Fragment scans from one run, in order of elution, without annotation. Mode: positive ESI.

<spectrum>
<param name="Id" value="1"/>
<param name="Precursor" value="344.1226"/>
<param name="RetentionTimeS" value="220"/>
<mass_to_charge>188.0633 217.0775 234.0836 236.0945 259.0612 263.1314 272.0644 273.0697 274.0457 275.0497 280.1335 285.0715 286.0839 288.0871 300.1085 312.0980 314.0695 315.0804 316.1276 330.1089 334.1715 344.1199</mass_to_charge>
<intensity>362 302 342 395 276 342 2262 815 1387 657 276 1309 815 355 309 618 329 362 460 414 309 10000</intensity>
</spectrum>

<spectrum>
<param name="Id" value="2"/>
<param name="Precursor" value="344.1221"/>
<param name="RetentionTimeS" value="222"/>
<mass_to_charge>211.0574 217.0426 224.0999 237.1059 241.0889 244.1118 246.0854 259.0699 261.0906 272.0631 273.0682 274.0462 285.0752 286.0765 289.0740 298.1033 300.0922 301.0970 310.0698 312.0979 330.1250 344.1218</mass_to_charge>
<intensity>222 211 341 249 222 222 385 331 222 3083 818 3008 954 699 526 222 651 287 244 797 293 10000</intensity>
</spectrum>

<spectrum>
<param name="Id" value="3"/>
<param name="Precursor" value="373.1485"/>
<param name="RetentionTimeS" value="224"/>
<mass_to_charge>158.0294 196.0758 210.0929 247.0813 262.1390 270.0334 270.8789 276.0654 281.0694 312.0905 313.1060 315.0840 337.1309 341.1211 342.1276 355.1357 356.1393 358.1507 359.1599 362.6509 371.1431 373.1507</mass_to_charge>
<intensity>405 310 564 310 334 294 302 294 334 357 532 349 302 1271 341 2009 993 493 1041 302 1001 10000</intensity>
</spectrum>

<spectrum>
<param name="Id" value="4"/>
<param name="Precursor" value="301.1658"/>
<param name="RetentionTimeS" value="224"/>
<mass_to_charge>198.9695 210.0643 220.0271 222.0743 226.1273 228.0512 232.0910 256.0933 258.9480 263.0606 264.1368 271.1261 282.1898 283.1349 284.1260 285.1327 286.1428 287.1493 288.1317 289.1418 299.2014 301.1627</mass_to_charge>
<intensity>396 492 408 408 396 396 420 588 624 408 588 1213 648 588 828 2053 10000 3638 480 564 696 3301</intensity>
</spectrum>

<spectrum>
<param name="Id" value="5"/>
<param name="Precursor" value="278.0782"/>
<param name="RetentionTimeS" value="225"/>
<mass_to_charge>166.0377 189.0437 198.9307 199.0864 200.9165 207.0710 209.0220 211.0249 222.0933 232.0248 234.1085 234.9473 235.9389 236.9484 246.0902 247.1055 249.1187 252.9510 258.9493 260.2456 260.9351 276.1323</mass_to_charge>
<intensity>2084 2430 4375 2778 2222 2708 2500 2153 2153 2014 3542 9443 2708 2986 2917 3333 2084 3472 4375 2222 2430 10000</intensity>
</spectrum>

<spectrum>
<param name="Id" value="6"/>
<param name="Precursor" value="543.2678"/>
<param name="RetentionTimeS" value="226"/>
<mass_to_charge>239.0888 271.1029 276.1217 277.1373 288.1292 309.1028 324.1154 333.1910 344.1174 352.0511 358.2763 366.1443 379.1372 383.2318 413.1141 429.1730 469.1564 475.1737 497.1975 540.2540 541.2280 543.2721</mass_to_charge>
<intensity>775 829 793 973 757 775 775 883 1063 937 829 1063 793 865 775 901 991 775 829 973 775 10000</intensity>
</spectrum>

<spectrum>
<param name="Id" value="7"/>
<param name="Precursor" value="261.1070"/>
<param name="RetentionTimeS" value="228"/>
<mass_to_charge>158.0375 193.0526 203.0727 204.1733 208.0720 208.8083 212.8717 213.0112 217.1526 226.0149 231.0451 232.1181 234.1124 235.9544 236.0394 238.0644 243.0970 245.1188 246.1780 250.0468 256.0771 259.1259</mass_to_charge>
<intensity>1831 1643 1597 1221 1783 1267 1267 1455 1409 1267 1267 1455 1643 1267 2488 1455 1361 1315 10000 1877 1267 1409</intensity>
</spectrum>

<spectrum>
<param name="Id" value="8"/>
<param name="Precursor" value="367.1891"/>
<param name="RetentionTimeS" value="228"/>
<mass_to_charge>180.0726 193.0881 202.0967 222.1230 223.1222 231.0283 240.1025 244.0987 247.1289 251.1191 255.0534 262.1311 278.1877 279.1161 289.0876 292.1631 302.0548 320.1230 321.1944 322.2022 345.0887 364.1541</mass_to_charge>
<intensity>2983 2808 3508 2573 2632 3215 2690 2866 2632 3450 2456 2690 5791 2573 3042 2925 3333 2808 10000 3042 3508 3391</intensity>
</spectrum>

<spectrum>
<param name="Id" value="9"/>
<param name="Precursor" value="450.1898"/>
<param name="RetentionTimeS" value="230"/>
<mass_to_charge>191.0134 203.0577 209.1124 240.0948 259.0856 261.0519 270.0671 272.1311 277.0903 279.0737 281.1331 284.0769 290.1353 293.0466 302.1319 307.0758 368.1307 372.1149 373.1204 405.0957 447.2409 450.1934</mass_to_charge>
<intensity>1516 3440 1924 1924 1982 1516 7056 3616 1516 1895 10000 1661 1953 2100 1428 2128 1779 9478 1516 1866 3586 9067</intensity>
</spectrum>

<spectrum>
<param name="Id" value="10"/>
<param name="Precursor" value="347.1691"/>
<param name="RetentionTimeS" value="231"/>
<mass_to_charge>231.0742 233.0912 235.0947 243.0870 247.1389 250.0746 268.9764 273.1113 284.0912 288.1384 289.1202 290.9331 301.1141 301.9077 303.1528 306.1030 307.0577 316.1123 330.1078 343.1778 345.1428 347.1705</mass_to_charge>
<intensity>951 1038 1239 1296 1527 1470 951 1038 1326 1931 1038 1182 1412 1066 1210 1182 1038 1009 1643 980 1355 10000</intensity>
</spectrum>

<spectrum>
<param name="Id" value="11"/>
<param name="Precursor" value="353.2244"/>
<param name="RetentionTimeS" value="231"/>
<mass_to_charge>200.0500 208.1062 212.0558 218.1024 221.0814 238.0914 239.0785 245.1101 246.0946 249.1722 259.0974 262.1233 272.1077 273.1151 275.1199 278.1129 279.1146 288.1403 289.1410 290.1289 305.1606 353.2255</mass_to_charge>
<intensity>1750 2000 1958 2417 2625 2917 1792 1875 2458 2167 1917 3167 3916 6333 3667 2000 3667 8916 4500 2084 2000 10000</intensity>
</spectrum>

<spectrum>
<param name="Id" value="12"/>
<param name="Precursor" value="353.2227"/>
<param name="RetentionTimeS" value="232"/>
<mass_to_charge>211.0586 235.0866 244.1001 253.0662 260.1072 263.0503 271.1129 272.1014 273.1129 279.1171 288.1396 289.1368 290.1460 294.9148 305.0392 308.1198 317.2026 323.1595 342.1071 350.2013 351.2020 353.2248</mass_to_charge>
<intensity>1648 2023 1686 1686 1760 1798 2285 1573 3782 1573 5244 2247 2059 2546 1686 1573 1798 1985 2434 2771 1648 10000</intensity>
</spectrum>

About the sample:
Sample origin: Cyanobacteria
Acquired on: microTOF LC
Preparation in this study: Crude extracts and 75% and 100% MeOH fractions after C8 chromatography; analysed by LC-MS on a microTOF LC instrument.
Material: culture extract
Setting: freshwater
Method: microTOF LC
Study: Freshwater Cyanobacteria Crudes and Fractions University of Hawaii at Manoa
